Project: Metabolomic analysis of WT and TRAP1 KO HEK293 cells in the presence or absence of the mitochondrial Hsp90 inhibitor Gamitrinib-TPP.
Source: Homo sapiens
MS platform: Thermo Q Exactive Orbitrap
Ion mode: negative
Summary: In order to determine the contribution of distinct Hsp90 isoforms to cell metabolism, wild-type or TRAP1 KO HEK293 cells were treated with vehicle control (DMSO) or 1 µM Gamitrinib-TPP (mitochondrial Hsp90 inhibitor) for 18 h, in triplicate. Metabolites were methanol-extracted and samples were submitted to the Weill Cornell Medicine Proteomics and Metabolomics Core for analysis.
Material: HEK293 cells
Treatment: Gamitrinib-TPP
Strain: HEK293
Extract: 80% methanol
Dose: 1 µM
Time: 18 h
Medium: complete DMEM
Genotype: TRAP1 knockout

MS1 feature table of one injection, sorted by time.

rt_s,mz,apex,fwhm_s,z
969,300.001,5.1e4,16,-
969,162.894,4.0e4,46,-
970,240.871,1.2e5,32,-
970,376.100,4.8e4,16,-
970,342.979,3.4e4,243,-
970,352.938,2.3e4,13,-
972,402.995,6.3e4,13,-
972,622.997,3.5e4,14,-
972,446.964,2.8e4,68,-
973,601.012,4.3e4,17,-
973,154.062,3.9e4,169,-
973,175.025,3.4e4,21,-
973,292.016,2.3e4,64,-
974,307.080,4.6e4,92,-
974,117.031,3.1e4,279,-
976,126.056,1.7e5,46,-
976,237.125,8.6e4,235,-
976,170.046,8.0e4,57,-
976,160.044,4.1e4,20,-
976,206.030,3.9e4,22,-
977,230.013,5.5e4,18,-
977,119.039,2.8e4,36,-
977,270.006,2.7e4,11,-
977,155.035,2.6e4,62,-
977,102.031,2.4e4,47,-
977,191.028,2.4e4,11,-
978,140.995,3.2e4,254,-
978,154.997,3.0e4,42,-
980,82.066,2.5e4,12,-
982,235.954,1.2e5,54,-
982,313.186,9.4e4,21,-
982,216.013,3.5e4,275,-
982,194.915,3.4e4,22,-
982,429.064,3.0e4,22,-
982,145.104,2.8e4,13,-
982,451.046,2.6e4,20,-
984,243.075,5.5e4,26,-
984,467.019,2.8e4,20,-
984,140.047,2.6e4,63,-
985,265.057,1.6e5,25,-
985,155.009,3.4e4,32,-
985,362.084,2.6e4,11,-
986,286.912,2.4e5,59,-
986,288.909,1.1e5,58,-
986,385.016,5.2e4,25,-
986,313.931,4.1e4,45,-
986,364.889,2.9e4,51,-
986,89.022,2.7e4,68,-
987,241.086,1.7e5,30,-
987,347.060,8.8e4,25,-
987,397.041,7.7e4,32,-
987,287.912,4.2e4,56,-
987,312.823,2.9e4,175,-
987,119.039,2.9e4,38,-
987,145.104,2.6e4,15,-
989,309.105,6.2e4,25,-
989,203.057,6.2e4,32,-
989,369.042,3.0e4,25,-
989,185.118,2.4e4,9,-
990,209.934,1.3e5,75,-
990,146.096,4.0e4,28,-
990,379.030,2.9e4,20,-
990,89.027,2.9e4,12,-
990,205.072,2.9e4,68,-
990,145.092,2.9e4,20,-
990,185.091,2.7e4,25,-
991,220.887,2.9e4,189,-
993,156.944,2.6e4,68,-
994,156.042,2.6e4,34,-
995,76.970,3.0e4,204,-
995,343.064,2.5e4,51,-
995,293.891,2.4e4,47,-
995,131.091,2.4e4,43,-
997,302.001,3.3e4,118,-
998,171.041,3.4e4,267,-
998,412.863,2.5e4,47,-
999,186.518,2.6e4,22,-
999,164.957,2.4e4,14,-
1002,162.956,2.5e4,45,-
1003,211.931,5.3e4,62,-
1005,212.929,3.2e4,76,-
1005,96.988,3.2e4,260,-
1005,248.973,2.5e4,41,-
1005,168.067,2.4e4,7,-
1009,254.883,2.5e4,64,-
1010,135.031,3.8e4,21,-
1010,129.970,2.5e4,47,-
1011,411.090,2.5e4,48,-
1012,474.843,3.6e4,37,-
1012,90.011,2.4e4,55,-
1014,337.111,7.5e4,27,-
1015,271.082,1.1e5,27,-
1015,261.062,8.0e4,29,-
1015,375.067,6.2e4,25,-
1015,231.063,3.4e4,21,-
1015,312.899,2.9e4,25,-
1015,310.957,2.6e4,47,-
1016,293.064,1.2e5,27,-
1016,391.041,4.3e4,22,-
1016,218.964,3.7e4,224,-
1016,207.009,2.6e4,14,-
1016,195.086,2.5e4,17,-
1018,131.083,2.0e5,26,-
1019,347.070,5.0e4,26,-
1019,277.090,3.1e4,23,-
1019,154.026,2.9e4,175,-
1019,122.033,2.8e4,158,-
1019,413.022,2.5e4,26,-
1020,369.198,2.9e4,14,-
1020,209.081,2.5e4,18,-
1022,174.102,5.0e4,27,-
1022,419.114,3.6e4,19,-
1022,82.030,2.9e4,172,-
1022,156.013,2.4e4,121,-
1022,159.041,2.4e4,30,-
1023,134.025,2.6e4,154,-
1023,144.981,2.5e4,62,-
1024,141.012,4.2e4,16,-
1024,209.009,2.9e4,13,-
1025,124.040,1.9e5,440,-
1025,155.009,3.4e4,60,-
1025,234.983,2.5e4,62,-
1027,187.098,3.5e4,326,-
1027,150.056,2.5e4,157,-
1031,352.849,3.1e4,29,-
1031,155.035,2.9e4,116,-
1031,139.999,2.6e4,42,-
1032,161.036,2.8e4,116,-
1033,412.863,2.9e4,11,-
1033,358.869,2.4e4,14,-
1035,98.974,2.5e4,22,-
1036,115.007,2.4e4,41,-
1037,141.022,3.0e4,52,-
1037,95.980,2.7e4,76,-
1039,274.872,1.3e5,41,-
1039,134.895,6.4e4,30,-
1039,141.012,4.2e4,26,-
1039,446.848,2.9e4,46,-
1039,228.018,2.4e4,16,-
1039,166.051,2.3e4,37,-
1040,274.881,1.8e5,48,-
1040,270.889,1.4e5,39,-
1040,428.838,6.5e4,55,-
1040,197.895,3.7e4,47,-
1040,193.911,3.1e4,38,-
1041,501.017,3.6e4,18,-
1042,135.032,4.8e4,87,-
1042,155.009,3.2e4,25,-
1042,499.959,2.8e4,14,-
1044,364.027,1.5e5,16,1
1044,114.934,1.2e5,44,-
1044,418.040,5.3e4,17,-
1044,216.051,4.6e4,17,-
1044,356.898,3.6e4,26,-
1044,169.026,3.2e4,284,-
1044,284.041,2.8e4,13,-
1044,183.103,2.7e4,96,-
1044,194.918,2.7e4,16,-
1044,338.887,2.5e4,10,-
1045,419.988,2.9e5,16,1
1045,117.929,2.6e5,44,-
1045,424.036,1.3e5,21,-
1045,502.014,1.1e5,22,1
1045,483.986,9.5e4,17,-
1045,358.019,7.9e4,14,-
1045,468.011,3.2e4,16,-
1045,380.000,2.9e4,12,-
1046,240.052,3.0e5,18,1
1046,462.004,1.3e5,17,-
1046,440.022,1.2e5,16,-
1046,216.854,7.0e4,26,-
1046,118.927,6.1e4,47,-
1046,424.049,5.2e4,18,-
1046,80.018,4.8e4,17,-
1046,641.138,4.5e4,10,-
1046,197.910,2.8e4,46,-
1048,110.025,1.4e5,486,-
1048,194.897,7.0e4,46,-
1048,131.986,3.4e4,301,-
1048,275.880,3.3e4,39,-
1049,386.009,5.3e4,16,-
1049,94.030,4.7e4,375,-
1049,380.030,4.2e4,16,-
1049,316.888,3.6e4,171,-
1049,159.103,2.7e4,120,-
1050,446.030,4.6e4,17,-
1050,176.895,3.7e4,34,-
1050,196.062,3.5e4,17,-
1050,505.967,3.0e4,18,-
1050,140.047,2.5e4,104,-
1050,275.872,2.4e4,21,-
1052,141.023,4.0e4,64,-
1052,423.040,3.0e4,21,-
1054,119.039,2.9e4,39,-
1056,258.921,5.1e4,157,-
1056,141.011,4.4e4,18,-
1056,352.938,2.4e4,46,-
1057,391.021,5.4e4,264,-
1057,329.925,2.5e4,25,-
1058,360.935,4.1e4,126,-
1058,442.873,2.5e4,30,-
1058,89.022,2.3e4,28,-
1059,265.148,3.0e4,91,-
1059,307.080,2.9e4,88,-
1061,154.997,3.3e4,25,-
1062,155.008,3.0e4,24,-
1062,156.042,2.6e4,122,-
1063,416.876,2.6e4,32,-
1065,313.891,4.4e4,77,-
1065,132.954,3.0e4,249,-
1065,98.044,2.5e4,83,-
1066,176.951,3.1e4,92,-
1067,492.653,6.4e4,15,-
1067,141.012,4.3e4,28,-
1067,186.934,4.2e4,83,-
1067,418.902,4.1e4,125,-
1069,254.921,6.7e4,86,-
1069,337.899,5.7e4,139,-
1070,235.913,4.5e4,74,-
1070,332.899,3.6e4,65,-
1070,169.051,2.3e4,36,-
1071,493.155,3.6e4,13,-
1071,139.938,2.8e4,81,-
1071,159.041,2.4e4,42,-
1073,336.899,2.1e5,147,-
1074,310.957,3.1e4,82,-
1074,314.888,3.0e4,75,-
1074,292.017,2.5e4,9,-
1074,119.032,2.4e4,81,-
1075,312.891,2.6e5,82,-
1077,348.912,1.2e5,74,1
1077,205.072,2.7e4,53,-
1077,119.039,2.5e4,70,-
1078,426.890,6.2e4,57,-
1078,294.880,2.8e4,77,-
1079,186.518,5.5e4,75,-
1079,172.966,2.9e4,12,-
1079,164.952,2.8e4,75,-
1082,338.897,4.3e4,145,-
1083,254.961,1.3e5,196,-
1083,196.976,8.6e4,18,-
1083,198.955,3.7e4,186,-
1083,141.023,3.7e4,60,-
1083,155.009,3.2e4,44,-
1083,154.975,2.3e4,48,-
1085,276.932,7.7e4,155,-
1085,335.902,6.2e4,137,-
1085,236.911,3.1e4,91,-
1085,172.966,2.7e4,9,-
1085,254.883,2.6e4,86,-
1085,95.980,2.5e4,86,-
1085,170.082,2.4e4,61,-
1086,269.942,1.4e5,86,1
1086,347.919,4.2e4,87,-
1086,155.947,4.2e4,85,-
1086,172.950,3.4e4,42,-
1087,330.902,3.0e5,78,-
1087,253.924,1.0e5,74,-
1087,370.869,1.0e5,85,-
1087,408.879,6.7e4,55,-
1087,311.902,6.3e4,86,-
1087,390.869,5.7e4,71,-
1087,396.866,4.8e4,82,-
1089,474.843,5.3e4,82,1
1089,141.012,4.4e4,53,-
1089,125.044,2.4e4,59,-
1089,275.935,2.4e4,62,-
1090,302.001,4.4e4,73,-
1090,154.997,3.3e4,45,-
1091,336.964,4.4e4,95,-
1094,184.938,1.0e5,86,-
1094,174.962,7.2e4,91,-
1095,137.941,1.8e5,83,-
1098,172.965,2.6e4,13,-
1099,292.892,1.2e5,86,-
1099,411.090,2.8e4,78,-
1099,358.904,2.6e4,46,-
1102,313.931,3.0e4,45,-
1104,155.009,3.2e4,32,-
1104,220.945,3.0e4,99,-
1104,352.858,2.4e4,12,-
1106,430.836,3.0e4,75,-
1106,172.965,2.7e4,20,-
1106,274.948,2.7e4,41,-
1106,145.014,2.6e4,86,-
1107,310.902,2.5e5,89,-
1107,512.877,3.6e4,102,-
1107,173.057,2.4e4,5,-
1108,162.956,6.4e4,74,-
1108,283.029,3.8e4,120,-
1108,89.022,2.5e4,54,-
1110,234.976,7.9e4,99,-
1110,314.928,3.7e4,141,-
1111,211.931,4.2e4,89,-
1111,494.867,3.0e4,119,-
1112,118.970,5.3e4,94,-
1112,200.912,2.7e4,78,-
1112,330.922,2.4e4,60,-
1114,364.961,9.0e4,243,-
1115,328.925,1.8e5,115,-
1115,207.009,3.1e4,96,-
1118,110.940,5.7e4,67,-
1118,138.988,3.8e4,99,-
1118,88.023,2.5e4,11,-
1119,484.880,1.5e5,78,-
1119,414.876,6.3e4,87,-
1119,430.874,5.2e4,99,-
1119,135.032,3.7e4,37,-
1119,131.091,2.6e4,82,-
1119,175.061,2.4e4,9,-
1120,263.035,1.2e5,151,-
1120,562.860,4.9e4,79,-
1120,293.891,2.9e4,83,-
1120,144.981,2.3e4,58,-
1122,292.946,1.3e5,89,-
1122,155.009,3.3e4,40,-
1122,167.046,3.3e4,201,-
1122,172.965,3.1e4,26,-
1122,119.040,2.9e4,21,-
1123,557.177,8.7e4,17,2
1123,214.969,3.3e4,163,-
1123,371.869,3.1e4,86,-
1124,334.969,4.3e4,78,-
1124,165.031,3.5e4,327,-
1124,486.877,3.2e4,82,-
1126,120.035,1.5e5,315,-
1126,407.902,1.4e5,103,-
1126,449.105,3.5e4,24,-
1126,412.863,2.9e4,94,-
1127,485.880,4.5e4,79,-
1128,181.010,1.4e5,245,-
1128,196.971,2.5e4,48,-
1128,143.992,2.4e4,82,-
1130,292.959,8.8e4,122,-
1132,233.924,9.1e4,94,-
1132,466.870,3.6e4,83,-
1132,172.950,3.3e4,49,-
1132,329.925,3.1e4,74,-
1132,234.983,2.4e4,89,-
1134,388.892,7.4e4,124,-
1134,488.906,6.7e4,91,-
1134,114.936,2.9e4,77,-
1135,246.981,1.1e5,122,-
1135,141.013,6.6e4,21,-
1135,141.023,4.2e4,13,-
1135,142.026,3.8e4,94,-
1136,116.973,1.2e5,254,-
1136,263.013,7.8e4,125,-
1136,143.021,6.8e4,228,-
1136,408.902,6.5e4,75,-
1136,345.016,4.7e4,98,-
1136,328.985,4.5e4,99,-
1136,446.964,4.3e4,92,-
1136,452.939,3.2e4,62,-
1136,616.896,2.3e4,50,-
1137,223.020,3.2e5,197,1
1137,256.992,2.8e5,141,-
1137,387.027,7.1e4,90,-
1137,234.922,6.6e4,85,-
1137,250.948,5.9e4,132,-
1137,534.888,4.7e4,60,-
1137,434.928,3.2e4,19,-
1137,286.974,3.2e4,105,-
1137,287.912,3.1e4,86,-
1137,469.029,2.6e4,57,-
1137,293.946,2.5e4,7,-
1139,214.981,1.1e5,130,-
1139,238.892,8.9e4,9,-
1139,142.996,5.8e4,241,-
1139,291.028,5.5e4,328,-
1139,172.970,3.0e4,135,-
1236,172.958,1.1e5,4,-
1236,119.035,5.6e4,4,1
1236,86.000,2.7e4,8,-
1238,146.966,3.1e5,6,-
1238,155.002,1.8e5,7,1
1238,96.970,1.7e5,7,-
1238,168.989,1.1e5,6,-
1238,94.981,1.0e5,7,-
1238,242.986,1.0e5,7,-
1238,72.993,9.3e4,7,-
1238,217.003,8.5e4,6,-
1238,149.009,6.9e4,4,-
1238,201.026,6.8e4,6,1
1238,182.964,5.9e4,6,-
1238,128.036,5.0e4,4,-
1238,166.994,4.9e4,6,-
1238,89.025,4.6e4,7,-
1238,181.947,4.4e4,6,-
1238,115.004,4.4e4,7,-
1238,174.947,4.1e4,6,-
1238,178.973,3.8e4,6,-
1238,103.999,3.7e4,6,-
1238,99.007,3.6e4,7,-
1238,89.996,3.5e4,8,-
1238,156.991,2.9e4,6,-
1238,176.984,2.9e4,6,-
1238,232.979,2.4e4,6,-
1239,83.025,2.6e5,5,1
1239,114.020,1.2e5,7,-
